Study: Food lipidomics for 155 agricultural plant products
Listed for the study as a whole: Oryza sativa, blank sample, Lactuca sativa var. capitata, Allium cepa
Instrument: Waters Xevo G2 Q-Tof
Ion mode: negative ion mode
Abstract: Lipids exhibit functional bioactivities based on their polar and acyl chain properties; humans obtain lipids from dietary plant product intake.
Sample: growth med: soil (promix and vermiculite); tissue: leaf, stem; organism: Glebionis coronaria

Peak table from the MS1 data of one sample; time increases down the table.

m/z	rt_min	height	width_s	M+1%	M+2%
561.318	1.56	5.7e2	9	-	-
160.841	1.56	3.1e2	6	-	-
320.711	1.56	2.9e2	2	-	-
447.247	1.56	2.8e2	3	-	-
257.823	1.56	2.6e2	3	-	-
132.866	1.56	2.4e2	7	-	-
120.057	1.56	1.5e2	2	-	-
189.852	1.56	1.4e2	4	-	-
322.718	1.56	2.5e2	3	-	-
552.275	1.56	2.2e2	3	-	-
206.969	1.56	1.4e2	2	-	-
162.840	1.57	3.4e2	7	-	-
195.815	1.57	2.4e2	2	-	-
613.225	1.58	3.7e2	2	-	-
447.257	1.58	3.9e2	4	-	-
210.952	1.58	3.2e2	7	-	-
676.141	1.58	2.4e2	4	-	-
134.864	1.58	2.4e2	4	-	-
611.281	1.59	3.2e2	3	-	-
261.894	1.59	2.4e2	3	-	-
672.468	1.59	1.7e2	3	-	-
178.974	1.59	1.6e2	6	-	-
100.933	1.60	3.0e2	3	-	-
320.718	1.60	2.8e2	5	-	-
447.269	1.61	2.4e2	3	-	-
195.810	1.61	3.6e2	2	-	-
255.822	1.61	2.2e2	3	-	-
223.838	1.62	4.7e2	2	-	-
187.861	1.62	2.8e2	3	-	-
252.995	1.62	1.6e2	2	-	-
199.808	1.62	2.3e2	4	-	-
577.307	1.63	4.3e2	1	-	-
158.977	1.63	2.4e2	1	-	-
197.807	1.64	3.5e2	3	-	-
160.844	1.64	2.9e2	1	-	-
187.867	1.64	1.5e2	3	-	-
134.868	1.64	3.6e2	2	-	-
695.464	1.65	4.3e2	1	-	-
137.007	1.65	1.9e2	4	-	-
671.485	1.65	1.8e2	2	-	-
194.083	1.65	2.0e2	1	-	-
259.815	1.65	1.5e2	1	-	-
671.457	1.66	2.0e2	3	-	-
223.843	1.66	1.4e2	2	-	-
123.058	1.66	2.5e2	3	-	-
160.842	1.67	2.8e2	2	-	-
666.067	1.67	2.3e2	2	-	-
182.953	1.67	1.4e2	3	-	-
564.334	1.68	6.1e2	4	-	-
144.880	1.68	2.5e2	4	-	-
257.820	1.68	2.3e2	5	-	-
261.897	1.68	1.6e2	2	-	-
206.967	1.68	1.5e2	2	-	-
197.808	1.69	6.0e2	2	-	-
142.880	1.69	1.7e2	3	-	-
100.934	1.69	3.3e2	3	-	-
106.040	1.69	2.1e2	2	-	-
672.475	1.70	1.8e2	3	-	-
324.717	1.70	1.7e2	2	-	-
535.319	1.70	1.7e2	2	-	-
162.835	1.70	6.1e2	3	-	-
483.267	1.70	2.6e2	1	-	-
199.809	1.70	2.5e2	4	-	-
162.840	1.71	3.4e2	3	-	-
197.807	1.73	5.0e2	4	-	-
141.872	1.73	1.7e2	3	-	-
144.878	1.74	2.5e2	1	-	-
137.008	1.74	2.4e2	5	-	-
187.859	1.74	2.2e2	2	-	-
299.255	1.74	1.8e2	2	-	-
324.711	1.74	1.5e2	2	-	-
695.461	1.74	4.6e2	7	-	-
695.477	1.75	2.6e2	4	-	-
672.460	1.75	1.8e2	2	-	-
223.840	1.75	1.6e2	3	-	-
221.838	1.76	4.9e2	3	-	-
210.949	1.76	4.1e2	2	-	-
134.867	1.76	1.7e2	6	-	-
144.887	1.76	1.6e2	3	-	-
257.816	1.76	2.9e2	3	-	-
178.980	1.76	1.9e2	2	-	-
671.473	1.76	3.5e2	3	-	-
322.716	1.76	2.3e2	8	-	-
476.277	1.76	1.9e2	2	-	-
180.839	1.77	5.9e2	8	-	-
261.891	1.77	5.3e2	2	-	-
318.719	1.77	1.8e2	2	-	-
199.807	1.77	2.3e2	4	-	-
180.923	1.77	1.7e2	2	-	-
174.957	1.77	1.6e2	2	-	-
561.329	1.78	6.0e2	3	-	-
197.811	1.78	3.6e2	4	-	-
324.716	1.78	1.4e2	3	-	-
622.350	1.79	1.8e2	3	-	-
160.842	1.80	3.9e2	3	-	-
220.853	1.80	1.8e2	4	-	-
178.974	1.80	1.5e2	6	-	-
551.295	1.81	2.5e2	2	-	-
515.319	1.81	1.8e2	4	-	-
263.888	1.82	2.2e2	4	-	-
195.809	1.83	3.2e2	3	-	-
210.947	1.83	3.1e2	2	-	-
223.843	1.83	1.7e2	3	-	-
671.457	1.84	3.6e2	4	-	-
322.718	1.84	2.2e2	3	-	-
769.437	1.84	3.4e2	3	-	-
320.722	1.84	2.2e2	4	-	-
648.108	1.84	1.8e2	2	-	-
109.041	1.85	6.2e2	3	-	-
252.997	1.85	2.8e2	8	-	-
759.398	1.86	3.9e2	2	-	-
160.845	1.86	4.1e2	1	-	-
256.954	1.86	1.6e2	2	-	-
100.935	1.86	2.3e2	3	-	-
132.869	1.86	2.3e2	2	-	-
210.951	1.86	2.3e2	3	-	-
106.042	1.87	2.0e2	3	-	-
134.870	1.87	1.4e2	2	-	-
255.817	1.88	2.8e2	2	-	-
206.969	1.89	2.1e2	2	-	-
297.871	1.89	1.8e2	1	-	-
195.812	1.90	3.7e2	3	-	-
162.836	1.90	3.4e2	2	-	-
137.009	1.90	2.2e2	2	-	-
187.855	1.90	1.6e2	2	-	-
158.973	1.90	1.5e2	2	-	-
100.932	1.90	3.1e2	2	-	-
566.346	1.91	2.1e2	3	-	-
671.469	1.91	2.6e2	4	-	-
106.041	1.91	2.6e2	2	-	-
132.869	1.91	1.8e2	3	-	-
784.402	1.91	1.7e2	2	-	-
197.808	1.91	3.6e2	5	-	-
199.804	1.91	2.6e2	2	-	-
263.887	1.91	1.7e2	3	-	-
158.975	1.91	1.6e2	3	-	-
259.812	1.91	1.5e2	2	-	-
221.841	1.92	4.2e2	7	-	-
452.278	1.93	6.3e2	5	-	-
164.838	1.93	2.3e2	2	-	-
540.334	1.93	4.8e2	4	-	-
695.453	1.93	2.6e2	3	-	-
142.881	1.94	2.8e2	2	-	-
189.862	1.94	2.4e2	3	-	-
141.868	1.94	2.0e2	2	-	-
324.710	1.94	2.5e2	3	-	-
123.055	1.94	2.4e2	3	-	-
169.878	1.94	2.0e2	1	-	-
673.479	1.95	2.9e2	2	-	-
252.996	1.95	2.6e2	3	-	-
107.025	1.95	2.2e2	3	-	-
767.416	1.96	3.8e2	3	-	-
121.040	1.97	2.0e2	2	-	-
696.462	1.97	1.4e2	5	-	-
195.814	1.98	3.8e2	3	-	-
197.806	1.98	2.2e2	1	-	-
476.115	1.98	1.6e2	2	-	-
223.839	1.98	1.6e2	3	-	-
784.425	1.99	2.5e2	2	-	-
769.428	1.99	2.0e2	3	-	-
142.882	1.99	2.2e2	2	-	-
180.839	1.99	6.2e2	5	-	-
695.471	1.99	4.5e2	3	-	-
132.865	1.99	2.0e2	2	-	-
199.808	2.00	1.7e2	3	-	-
261.895	2.00	2.8e2	2	-	-
322.718	2.00	1.7e2	2	-	-
784.482	2.01	1.7e2	5	-	-
162.840	2.02	3.6e2	5	-	-
255.826	2.02	3.4e2	2	-	-
297.867	2.02	1.8e2	3	-	-
100.935	2.02	2.7e2	6	-	-
187.867	2.02	2.4e2	3	-	-
195.809	2.02	3.2e2	3	-	-
713.409	2.02	2.7e2	3	-	-
144.889	2.02	2.5e2	2	-	-
485.279	2.02	1.7e2	5	-	-
164.837	2.02	1.5e2	2	-	-
210.949	2.03	3.6e2	2	-	-
123.058	2.03	1.8e2	3	-	-
136.053	2.04	1.7e2	2	-	-
322.724	2.04	2.8e2	2	-	-
197.810	2.06	4.9e2	5	-	-
144.879	2.06	2.4e2	4	-	-
261.892	2.06	2.2e2	2	-	-
142.881	2.06	2.1e2	2	-	-
123.056	2.06	1.4e2	2	-	-
195.813	2.06	5.0e2	2	-	-
656.207	2.06	3.3e2	3	-	-
100.931	2.06	2.4e2	5	-	-
341.044	2.06	1.4e2	2	-	-
659.416	2.06	3.6e2	4	-	-
179.842	2.06	1.5e2	2	-	-
671.475	2.07	2.9e2	3	-	-
320.717	2.07	2.0e2	3	-	-
655.212	2.07	6.5e2	2	-	-
180.838	2.07	5.8e2	2	-	-
255.818	2.07	2.8e2	4	-	-
870.485	2.07	1.9e2	2	-	-
867.515	2.07	1.5e2	1	-	-
